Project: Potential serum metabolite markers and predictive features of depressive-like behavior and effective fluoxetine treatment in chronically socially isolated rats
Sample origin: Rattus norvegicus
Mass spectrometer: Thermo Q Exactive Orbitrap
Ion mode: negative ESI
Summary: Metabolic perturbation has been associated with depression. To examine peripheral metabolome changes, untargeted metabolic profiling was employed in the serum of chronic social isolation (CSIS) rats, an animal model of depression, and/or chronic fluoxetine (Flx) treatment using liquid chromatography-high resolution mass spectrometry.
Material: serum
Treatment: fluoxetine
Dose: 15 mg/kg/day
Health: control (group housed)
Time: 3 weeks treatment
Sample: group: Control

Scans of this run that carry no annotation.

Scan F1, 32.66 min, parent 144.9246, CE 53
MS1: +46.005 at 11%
52.9341/88%
53.7183/87%
55.7569/92%
67.1123/100%
95.7254/98%

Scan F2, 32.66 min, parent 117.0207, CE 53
91.9730/28%
91.9785/20%
99.9268/100%

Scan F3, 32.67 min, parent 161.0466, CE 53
51.2934/69%
62.1996/88%
73.5915/100%
91.9751/98%
99.7701/90%

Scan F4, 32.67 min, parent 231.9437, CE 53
61.9883/100%
91.9753/47%
126.1148/48%
166.1134/44%

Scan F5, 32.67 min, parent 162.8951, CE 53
53.9930/65%
103.0432/98%
146.1801/100%

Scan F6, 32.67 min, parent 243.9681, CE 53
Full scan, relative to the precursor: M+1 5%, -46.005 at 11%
99.9269/100%
111.0166/27%
220.8697/30%
227.1111/37%

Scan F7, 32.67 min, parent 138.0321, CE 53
54.3744/83%
54.9783/66%
65.8134/91%
79.6817/96%
91.4071/79%
91.8892/100%
102.6670/84%
108.5929/89%

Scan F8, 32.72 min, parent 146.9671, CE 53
61.9883/100%

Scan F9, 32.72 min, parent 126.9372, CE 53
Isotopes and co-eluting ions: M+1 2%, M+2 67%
53.5623/93%
65.7838/83%
69.5036/92%
72.4650/79%
72.4848/83%
91.3179/96%
125.1543/100%

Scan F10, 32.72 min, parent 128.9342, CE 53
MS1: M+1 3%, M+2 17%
52.8996/99%
108.8489/100%

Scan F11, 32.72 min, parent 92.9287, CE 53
54.6165/75%
56.5299/77%
62.3132/82%
65.0144/100%
77.2922/68%
90.9513/69%

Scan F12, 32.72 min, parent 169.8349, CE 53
54.2679/19%
59.7652/21%
64.6898/23%
73.9885/25%
94.9862/26%
134.8669/100%
140.3496/27%
141.7255/35%

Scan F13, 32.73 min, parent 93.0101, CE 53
66.8694/88%
74.6443/73%
74.7508/74%
93.0105/100%

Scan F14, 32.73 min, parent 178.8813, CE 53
57.9756/100%
137.9986/76%
150.8767/72%
178.8808/92%

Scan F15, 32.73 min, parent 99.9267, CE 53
50.3533/55%
58.5883/69%
67.3024/63%
89.2095/100%

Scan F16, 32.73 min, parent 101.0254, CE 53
53.5678/76%
91.9741/100%

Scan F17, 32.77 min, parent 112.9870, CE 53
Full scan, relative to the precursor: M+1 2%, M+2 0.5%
58.8784/28%
68.9957/100%
70.4248/27%
99.9726/28%

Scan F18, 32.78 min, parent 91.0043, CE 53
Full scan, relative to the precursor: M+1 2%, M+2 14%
50.9030/100%

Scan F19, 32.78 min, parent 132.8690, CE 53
65.2580/18%
65.2857/20%
80.3385/21%
104.0507/24%
105.5759/24%
125.5778/23%
132.8692/100%

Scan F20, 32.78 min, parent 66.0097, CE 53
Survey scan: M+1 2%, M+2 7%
50.7418/6%
53.9886/6%
66.0097/100%

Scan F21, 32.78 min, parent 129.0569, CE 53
57.1229/73%
58.4597/77%
61.2171/74%
68.5040/86%
84.9443/100%
90.3333/76%
110.2933/97%
120.6080/90%

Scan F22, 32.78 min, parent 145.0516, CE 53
71.9024/77%
93.1224/100%
115.9218/89%
121.9377/91%

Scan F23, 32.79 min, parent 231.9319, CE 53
55.0876/77%
55.7333/64%
61.9880/76%
74.7480/84%
84.6093/71%
153.8450/81%
226.5496/100%

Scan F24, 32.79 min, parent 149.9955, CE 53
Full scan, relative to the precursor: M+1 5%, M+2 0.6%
59.4539/100%
62.9158/82%
65.2381/78%
70.2539/77%
71.0933/81%
82.3381/93%
95.7076/80%

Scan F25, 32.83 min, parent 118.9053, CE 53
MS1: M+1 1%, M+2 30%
50.9184/91%
52.2282/82%
57.7451/76%
73.5344/95%
75.9593/100%

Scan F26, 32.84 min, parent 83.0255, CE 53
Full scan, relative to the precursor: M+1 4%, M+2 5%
57.1832/39%
57.2210/45%
63.6417/47%
68.6853/45%
83.0255/100%

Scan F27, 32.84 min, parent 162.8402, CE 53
60.9067/99%
61.9883/100%
70.8863/94%
127.1706/100%

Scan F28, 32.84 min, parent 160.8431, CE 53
57.2848/85%
58.5810/73%
85.9576/98%
127.1887/96%
154.8730/100%

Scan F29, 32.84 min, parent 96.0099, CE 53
50.0033/66%
68.0141/100%
88.0258/35%
91.9737/48%

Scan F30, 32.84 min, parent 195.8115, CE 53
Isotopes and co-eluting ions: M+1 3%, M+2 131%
51.2623/62%
51.8334/76%
58.4864/66%
60.2578/77%
78.0942/71%
87.1317/100%
123.5190/86%

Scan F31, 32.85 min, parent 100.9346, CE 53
52.4181/65%
55.1318/72%
71.3189/71%
79.2639/69%
80.3704/71%
82.3518/69%
87.0256/82%
87.2578/68%
91.9753/100%

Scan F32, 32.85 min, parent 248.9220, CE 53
50.1788/70%
52.4565/97%
64.9901/81%
78.4432/100%
104.2542/79%
109.9301/89%
116.5661/83%

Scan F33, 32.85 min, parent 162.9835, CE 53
61.9883/100%
70.0108/99%
77.9398/87%
119.1468/88%

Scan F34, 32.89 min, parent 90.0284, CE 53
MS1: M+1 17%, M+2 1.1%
57.9237/20%
58.0102/24%
78.8699/25%
90.0285/100%

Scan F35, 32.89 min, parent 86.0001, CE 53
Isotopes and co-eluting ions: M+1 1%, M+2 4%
57.7477/26%
60.4204/25%
69.5580/22%
86.0003/100%

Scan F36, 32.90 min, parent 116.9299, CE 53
61.9024/12%
73.0295/16%
99.9268/100%
116.9300/62%

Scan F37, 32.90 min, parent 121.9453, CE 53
52.6918/12%
56.5557/13%
59.6637/10%
61.9883/100%
114.9830/14%
116.3634/14%
118.6370/15%

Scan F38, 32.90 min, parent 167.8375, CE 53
59.9863/31%
82.1090/34%
132.8689/100%
138.1169/39%

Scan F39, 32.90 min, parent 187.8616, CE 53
60.6508/60%
61.9882/100%
66.1334/47%
66.5118/51%
72.4170/52%
113.9823/59%
115.1869/57%

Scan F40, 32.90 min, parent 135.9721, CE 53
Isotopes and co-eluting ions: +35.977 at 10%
53.1781/100%
54.0189/77%
61.6947/79%
86.0764/79%
91.9769/99%
131.3888/100%

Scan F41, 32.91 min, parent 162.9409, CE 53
58.5219/72%
61.8363/89%
65.7897/85%
81.3802/83%
82.6263/84%
97.5552/88%
98.3448/81%
122.6464/82%
127.5427/82%
135.9801/100%

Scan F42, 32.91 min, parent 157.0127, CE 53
102.2775/86%
107.0846/100%
146.1298/93%

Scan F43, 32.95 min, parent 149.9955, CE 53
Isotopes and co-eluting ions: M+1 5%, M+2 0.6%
82.0563/74%
89.8894/72%
98.0627/74%
149.9955/100%

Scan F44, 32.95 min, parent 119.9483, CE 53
58.0021/6%
61.9883/100%
94.4275/7%
112.1399/7%

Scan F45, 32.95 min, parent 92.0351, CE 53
50.9284/23%
67.1155/30%
83.8140/28%
92.0353/100%

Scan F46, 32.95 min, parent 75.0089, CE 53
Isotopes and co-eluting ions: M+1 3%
60.7092/29%
73.1337/32%
75.0089/100%

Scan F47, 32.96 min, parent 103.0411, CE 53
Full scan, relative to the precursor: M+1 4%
52.9550/85%
63.0548/100%
70.9083/75%
84.9838/84%
103.0413/89%

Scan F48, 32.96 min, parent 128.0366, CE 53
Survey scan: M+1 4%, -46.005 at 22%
53.1751/81%
56.7373/80%
57.6253/89%
61.8725/85%
101.4700/100%

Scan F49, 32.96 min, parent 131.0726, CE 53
52.4552/72%
80.2437/80%
105.6322/100%

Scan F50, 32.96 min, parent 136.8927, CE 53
53.9152/30%
70.0986/38%
87.8882/33%
93.0355/87%
99.9269/50%
136.8932/100%

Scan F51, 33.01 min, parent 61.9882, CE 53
61.9883/100%
